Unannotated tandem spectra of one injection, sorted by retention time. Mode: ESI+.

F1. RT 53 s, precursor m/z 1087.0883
m/z = 120.0822 intensity = 5.5
m/z = 148.0828 intensity = 3.3
m/z = 166.0853 intensity = 21.5
m/z = 231.0763 intensity = 3.4
m/z = 273.1660 intensity = 4.1
m/z = 310.1736 intensity = 3.4
m/z = 430.1827 intensity = 2.5
m/z = 502.2106 intensity = 2.8
m/z = 503.3219 intensity = 3.0
m/z = 599.2417 intensity = 3.1
m/z = 667.0353 intensity = 3.6
m/z = 706.6154 intensity = 3.0
m/z = 718.1395 intensity = 3.3
m/z = 749.7015 intensity = 3.0
m/z = 761.7081 intensity = 3.1
m/z = 922.0081 intensity = 100.0
m/z = 923.0107 intensity = 27.1
m/z = 924.0244 intensity = 6.0

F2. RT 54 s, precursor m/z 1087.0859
m/z = 120.0801 intensity = 6.7
m/z = 166.0856 intensity = 29.9
m/z = 167.0881 intensity = 6.9
m/z = 283.2019 intensity = 5.7
m/z = 294.1415 intensity = 6.3
m/z = 486.2540 intensity = 5.6
m/z = 523.2124 intensity = 5.5
m/z = 777.1145 intensity = 5.8
m/z = 921.8069 intensity = 6.1
m/z = 922.0071 intensity = 100.0
m/z = 923.0084 intensity = 28.1
m/z = 924.0132 intensity = 5.9

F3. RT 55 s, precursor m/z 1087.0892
m/z = 120.0804 intensity = 10.6
m/z = 166.0862 intensity = 13.5
m/z = 167.0911 intensity = 10.5
m/z = 188.0666 intensity = 5.9
m/z = 321.1325 intensity = 5.1
m/z = 454.3140 intensity = 5.0
m/z = 519.2382 intensity = 5.1
m/z = 525.2344 intensity = 4.9
m/z = 922.0074 intensity = 100.0
m/z = 923.0138 intensity = 27.3
m/z = 923.6879 intensity = 3.4

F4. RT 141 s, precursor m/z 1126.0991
m/z = 49.0093 intensity = 11.7
m/z = 106.1247 intensity = 8.0
m/z = 142.0661 intensity = 6.8
m/z = 144.0801 intensity = 10.7
m/z = 147.0613 intensity = 7.8
m/z = 188.0714 intensity = 58.7
m/z = 189.0784 intensity = 7.6
m/z = 192.0789 intensity = 8.5
m/z = 203.0532 intensity = 12.5
m/z = 205.0961 intensity = 100.0
m/z = 206.0954 intensity = 7.8
m/z = 208.1040 intensity = 7.6
m/z = 227.0778 intensity = 6.4
m/z = 357.2220 intensity = 7.4
m/z = 365.1519 intensity = 10.2
m/z = 379.1914 intensity = 10.5
m/z = 381.1764 intensity = 8.1
m/z = 404.1349 intensity = 10.8
m/z = 411.1426 intensity = 7.8
m/z = 485.2289 intensity = 7.3
m/z = 489.3011 intensity = 7.6
m/z = 521.4194 intensity = 7.8
m/z = 559.2217 intensity = 6.8
m/z = 568.1940 intensity = 11.7
m/z = 641.2639 intensity = 6.8
m/z = 648.6398 intensity = 11.2
m/z = 712.2598 intensity = 8.8
m/z = 770.7327 intensity = 6.4
m/z = 774.5399 intensity = 7.3
m/z = 800.3953 intensity = 6.6
m/z = 840.7378 intensity = 7.6
m/z = 922.0038 intensity = 29.6
m/z = 923.0121 intensity = 7.4
m/z = 942.0460 intensity = 10.8
m/z = 943.9783 intensity = 7.1
m/z = 1024.2626 intensity = 8.8

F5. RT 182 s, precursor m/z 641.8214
m/z = 126.0525 intensity = 7.9
m/z = 166.0629 intensity = 11.1
m/z = 185.1275 intensity = 7.8
m/z = 195.1144 intensity = 8.7
m/z = 203.0989 intensity = 11.6
m/z = 207.1217 intensity = 8.2
m/z = 211.1412 intensity = 9.0
m/z = 212.1051 intensity = 9.9
m/z = 213.1213 intensity = 11.0
m/z = 215.1399 intensity = 30.5
m/z = 216.1411 intensity = 7.5
m/z = 217.1178 intensity = 24.7
m/z = 244.1289 intensity = 20.8
m/z = 269.1069 intensity = 24.6
m/z = 270.1422 intensity = 10.4
m/z = 308.1920 intensity = 8.3
m/z = 314.1694 intensity = 100.0
m/z = 314.2213 intensity = 16.8
m/z = 315.1739 intensity = 29.9
m/z = 326.1992 intensity = 8.9
m/z = 327.1667 intensity = 16.5
m/z = 351.2062 intensity = 7.9
m/z = 380.1749 intensity = 7.9
m/z = 380.6779 intensity = 8.8
m/z = 397.1671 intensity = 22.4
m/z = 401.2061 intensity = 7.7
m/z = 415.1959 intensity = 8.3
m/z = 455.2112 intensity = 22.4
m/z = 456.2382 intensity = 11.5
m/z = 471.8055 intensity = 7.7
m/z = 485.7473 intensity = 9.3
m/z = 524.3040 intensity = 9.6
m/z = 573.3073 intensity = 9.5
m/z = 603.3170 intensity = 14.6
m/z = 604.3162 intensity = 7.8
m/z = 641.8179 intensity = 19.7

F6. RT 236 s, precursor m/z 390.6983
m/z = 105.0666 intensity = 18.3
m/z = 120.0793 intensity = 21.3
m/z = 124.1149 intensity = 17.3
m/z = 136.0791 intensity = 23.8
m/z = 143.1167 intensity = 100.0
m/z = 149.0237 intensity = 31.3
m/z = 169.1058 intensity = 18.3
m/z = 170.0452 intensity = 18.3
m/z = 171.0785 intensity = 20.3
m/z = 171.1170 intensity = 39.6
m/z = 180.1145 intensity = 19.0
m/z = 183.1486 intensity = 17.3
m/z = 185.1340 intensity = 18.5
m/z = 186.1253 intensity = 17.3
m/z = 217.1311 intensity = 23.3
m/z = 225.1022 intensity = 17.8
m/z = 227.1013 intensity = 32.8
m/z = 229.1177 intensity = 22.3
m/z = 229.1535 intensity = 20.1
m/z = 239.1528 intensity = 22.6
m/z = 245.1218 intensity = 34.6
m/z = 267.1000 intensity = 17.3
m/z = 273.1334 intensity = 17.8
m/z = 275.1270 intensity = 30.1
m/z = 285.1241 intensity = 18.0
m/z = 306.1503 intensity = 18.3
m/z = 307.6689 intensity = 18.0
m/z = 310.1473 intensity = 29.1
m/z = 326.1790 intensity = 27.8
m/z = 332.1299 intensity = 17.8
m/z = 344.1804 intensity = 72.7
m/z = 346.3021 intensity = 18.3
m/z = 367.1718 intensity = 19.3
m/z = 374.1697 intensity = 18.0
m/z = 382.1687 intensity = 52.4
m/z = 387.2432 intensity = 25.6

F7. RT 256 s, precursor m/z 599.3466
m/z = 101.0711 intensity = 3.6
m/z = 156.0914 intensity = 3.2
m/z = 165.0532 intensity = 3.1
m/z = 187.1423 intensity = 3.3
m/z = 195.1111 intensity = 4.5
m/z = 197.1268 intensity = 13.0
m/z = 198.1311 intensity = 3.1
m/z = 217.1337 intensity = 7.1
m/z = 229.1534 intensity = 5.4
m/z = 230.1109 intensity = 10.6
m/z = 245.1234 intensity = 5.7
m/z = 263.1383 intensity = 35.4
m/z = 268.1971 intensity = 3.8
m/z = 296.1974 intensity = 6.3
m/z = 298.1800 intensity = 3.8
m/z = 326.2009 intensity = 4.7
m/z = 332.1681 intensity = 4.4
m/z = 342.1749 intensity = 5.0
m/z = 343.2036 intensity = 3.9
m/z = 360.1909 intensity = 100.0
m/z = 361.1924 intensity = 14.6
m/z = 362.1960 intensity = 5.0
m/z = 395.2590 intensity = 7.0
m/z = 397.2423 intensity = 3.1
m/z = 405.7589 intensity = 3.2
m/z = 424.2551 intensity = 3.1
m/z = 436.2477 intensity = 3.1
m/z = 444.2444 intensity = 4.8
m/z = 459.2592 intensity = 4.7
m/z = 484.2002 intensity = 3.0
m/z = 492.3154 intensity = 3.9
m/z = 496.3165 intensity = 4.1
m/z = 508.3379 intensity = 4.4
m/z = 525.3105 intensity = 4.3
m/z = 543.1763 intensity = 3.1
m/z = 543.3087 intensity = 8.9

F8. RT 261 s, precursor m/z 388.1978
m/z = 50.0179 intensity = 69.7
m/z = 69.0941 intensity = 56.0
m/z = 86.1018 intensity = 67.0
m/z = 116.0683 intensity = 82.6
m/z = 118.0884 intensity = 64.2
m/z = 120.0833 intensity = 57.8
m/z = 128.1107 intensity = 76.1
m/z = 130.0621 intensity = 68.8
m/z = 149.0242 intensity = 64.2
m/z = 171.1511 intensity = 100.0
m/z = 185.0934 intensity = 78.0
m/z = 212.1441 intensity = 71.6
m/z = 213.1181 intensity = 61.5
m/z = 215.1339 intensity = 52.3
m/z = 227.1258 intensity = 52.3
m/z = 229.0292 intensity = 52.3
m/z = 243.1391 intensity = 52.3
m/z = 259.1152 intensity = 67.9
m/z = 262.1866 intensity = 55.0
m/z = 268.0484 intensity = 55.0
m/z = 270.1158 intensity = 65.1
m/z = 281.1418 intensity = 54.2
m/z = 285.3103 intensity = 56.0
m/z = 294.1483 intensity = 78.9
m/z = 297.0980 intensity = 52.3
m/z = 305.1631 intensity = 52.3
m/z = 324.2610 intensity = 55.0
m/z = 327.1634 intensity = 72.5
m/z = 331.1234 intensity = 52.3
m/z = 343.1794 intensity = 61.5
m/z = 355.1924 intensity = 57.8
m/z = 356.2197 intensity = 56.0
m/z = 368.1211 intensity = 55.0
m/z = 368.6832 intensity = 59.6
m/z = 372.2020 intensity = 69.7
m/z = 386.1758 intensity = 75.2

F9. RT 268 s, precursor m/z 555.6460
m/z = 86.0967 intensity = 33.0
m/z = 87.0988 intensity = 13.9
m/z = 143.9726 intensity = 13.9
m/z = 149.0107 intensity = 13.6
m/z = 169.1346 intensity = 14.3
m/z = 172.1251 intensity = 15.7
m/z = 185.1013 intensity = 13.9
m/z = 187.1435 intensity = 13.2
m/z = 227.0889 intensity = 12.8
m/z = 229.1522 intensity = 17.3
m/z = 230.1181 intensity = 22.6
m/z = 245.1130 intensity = 100.0
m/z = 263.1324 intensity = 14.5
m/z = 285.9618 intensity = 13.9
m/z = 301.2375 intensity = 13.0
m/z = 308.1880 intensity = 14.9
m/z = 315.1331 intensity = 14.7
m/z = 341.2227 intensity = 17.5
m/z = 342.1754 intensity = 28.9
m/z = 343.1986 intensity = 13.4
m/z = 355.7167 intensity = 13.0
m/z = 359.1556 intensity = 13.6
m/z = 383.2356 intensity = 13.0
m/z = 395.2668 intensity = 21.4
m/z = 397.2462 intensity = 16.7
m/z = 409.2743 intensity = 15.5
m/z = 427.2633 intensity = 20.8
m/z = 444.2407 intensity = 19.1
m/z = 455.2669 intensity = 21.8
m/z = 456.2627 intensity = 13.6
m/z = 468.2888 intensity = 14.5
m/z = 487.3109 intensity = 14.5
m/z = 489.9563 intensity = 16.7
m/z = 498.7341 intensity = 13.4
m/z = 510.6895 intensity = 13.2
m/z = 553.2671 intensity = 15.9

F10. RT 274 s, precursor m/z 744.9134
m/z = 136.0814 intensity = 7.7
m/z = 167.0026 intensity = 7.6
m/z = 169.1360 intensity = 18.4
m/z = 187.1111 intensity = 7.7
m/z = 197.1288 intensity = 29.8
m/z = 215.1321 intensity = 9.3
m/z = 219.8510 intensity = 7.9
m/z = 229.1535 intensity = 100.0
m/z = 230.1548 intensity = 24.7
m/z = 233.1295 intensity = 15.1
m/z = 338.1379 intensity = 14.8
m/z = 341.1753 intensity = 13.2
m/z = 365.1978 intensity = 8.3
m/z = 376.1862 intensity = 9.0
m/z = 376.2176 intensity = 8.7
m/z = 409.2076 intensity = 43.8
m/z = 437.2018 intensity = 73.7
m/z = 438.2061 intensity = 15.9
m/z = 439.2144 intensity = 8.3
m/z = 454.2593 intensity = 7.9
m/z = 461.2772 intensity = 7.8
m/z = 488.7475 intensity = 8.4
m/z = 522.2894 intensity = 11.3
m/z = 526.8101 intensity = 7.8
m/z = 530.2970 intensity = 12.5
m/z = 531.3013 intensity = 12.0
m/z = 541.8340 intensity = 10.0
m/z = 550.2882 intensity = 21.9
m/z = 607.3010 intensity = 18.5
m/z = 608.3068 intensity = 12.5
m/z = 630.8413 intensity = 7.7
m/z = 679.3475 intensity = 8.7
m/z = 686.3922 intensity = 12.9
m/z = 686.4310 intensity = 10.7
m/z = 687.3857 intensity = 11.0
m/z = 732.9080 intensity = 7.7

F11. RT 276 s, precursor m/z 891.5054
m/z = 86.0963 intensity = 12.6
m/z = 124.0308 intensity = 14.6
m/z = 246.1023 intensity = 12.4
m/z = 247.1182 intensity = 13.7
m/z = 270.1389 intensity = 13.3
m/z = 325.9458 intensity = 14.4
m/z = 331.1561 intensity = 15.9
m/z = 344.1803 intensity = 45.8
m/z = 360.1906 intensity = 100.0
m/z = 361.1956 intensity = 23.0
m/z = 390.1867 intensity = 13.7
m/z = 444.2413 intensity = 29.2
m/z = 448.1494 intensity = 13.7
m/z = 459.2607 intensity = 16.4
m/z = 460.2642 intensity = 12.6
m/z = 466.2304 intensity = 13.3
m/z = 498.3088 intensity = 13.5
m/z = 516.2941 intensity = 13.0
m/z = 563.4518 intensity = 13.7
m/z = 614.8567 intensity = 20.3
m/z = 636.4160 intensity = 12.6
m/z = 637.0781 intensity = 13.5
m/z = 640.3538 intensity = 12.4
m/z = 702.3898 intensity = 15.3
m/z = 739.4318 intensity = 21.0
m/z = 753.3325 intensity = 12.6
m/z = 772.4011 intensity = 14.2
m/z = 790.4109 intensity = 13.0
m/z = 820.4760 intensity = 26.1
m/z = 821.9844 intensity = 13.0
m/z = 836.9272 intensity = 15.0
m/z = 838.4963 intensity = 33.4
m/z = 839.4972 intensity = 17.9
m/z = 865.5023 intensity = 13.0
m/z = 870.4277 intensity = 12.6
m/z = 889.5182 intensity = 13.7

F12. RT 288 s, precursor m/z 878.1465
m/z = 86.0978 intensity = 18.2
m/z = 139.0256 intensity = 15.8
m/z = 156.0413 intensity = 17.0
m/z = 189.0844 intensity = 15.5
m/z = 202.1248 intensity = 18.2
m/z = 220.0685 intensity = 16.4
m/z = 227.0862 intensity = 15.8
m/z = 230.1128 intensity = 21.2
m/z = 311.1890 intensity = 16.4
m/z = 344.1779 intensity = 100.0
m/z = 345.1876 intensity = 18.5
m/z = 346.1492 intensity = 17.6
m/z = 360.1916 intensity = 14.8
m/z = 455.2668 intensity = 21.8
m/z = 463.7510 intensity = 23.0
m/z = 475.7371 intensity = 19.4
m/z = 489.2734 intensity = 17.6
m/z = 511.3355 intensity = 15.5
m/z = 546.8041 intensity = 20.6
m/z = 595.1256 intensity = 14.8
m/z = 601.2420 intensity = 17.9
m/z = 606.5718 intensity = 16.7
m/z = 613.3175 intensity = 18.5
m/z = 653.3560 intensity = 39.4
m/z = 661.0594 intensity = 15.8
m/z = 670.7921 intensity = 17.3
m/z = 671.0444 intensity = 23.0
m/z = 683.4188 intensity = 16.1
m/z = 712.1360 intensity = 15.1
m/z = 720.7026 intensity = 22.4
m/z = 735.1946 intensity = 16.1
m/z = 764.0508 intensity = 18.5
m/z = 764.3146 intensity = 21.2
m/z = 784.9628 intensity = 15.5
m/z = 834.4603 intensity = 27.0
m/z = 875.4936 intensity = 17.3

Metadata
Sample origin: Pseudomonas aeruginosa
Mass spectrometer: maXis
Preparation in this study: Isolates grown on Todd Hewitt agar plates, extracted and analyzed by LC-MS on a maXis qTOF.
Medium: Todd Hewitt agar
Material: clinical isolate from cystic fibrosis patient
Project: CF Strains Todd Hewitt Agar
